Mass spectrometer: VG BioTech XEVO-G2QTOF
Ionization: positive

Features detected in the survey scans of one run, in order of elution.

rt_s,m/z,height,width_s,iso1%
595,149.934,1.7e2,2,-
595,139.037,1.2e2,1,-
595,186.983,2.7e2,1,-
595,91.507,1.6e2,2,-
596,648.222,2.0e2,3,-
596,171.149,1.2e2,3,-
596,163.041,3.6e2,3,-
596,114.017,1.3e2,3,-
597,284.909,2.0e2,3,-
597,283.267,2.0e2,4,-
597,295.227,1.2e2,2,-
597,165.980,1.3e2,2,-
598,190.957,1.6e2,4,-
598,176.952,1.3e2,1,-
598,131.534,2.2e2,9,-
598,188.959,2.6e2,7,-
598,283.257,1.7e2,1,-
598,130.053,1.5e2,2,-
598,279.229,2.2e2,3,-
598,648.227,1.4e2,4,-
598,149.931,1.3e2,3,-
598,85.076,1.4e2,4,-
600,94.045,2.0e2,2,-
600,130.049,1.9e2,7,-
600,140.998,1.6e2,6,-
600,205.195,1.9e2,6,-
600,110.020,1.8e2,3,-
600,148.061,1.6e2,5,-
601,109.521,1.6e2,2,-
601,142.990,1.4e2,2,-
601,449.108,2.8e2,3,-
601,182.960,2.0e2,6,-
601,224.164,1.7e2,3,-
601,163.038,4.1e2,2,-
601,156.989,1.9e2,1,-
602,114.015,1.7e2,4,-
602,151.036,1.2e2,5,-
602,186.979,2.6e2,4,-
602,141.982,1.8e2,5,-
602,160.094,1.8e2,2,-
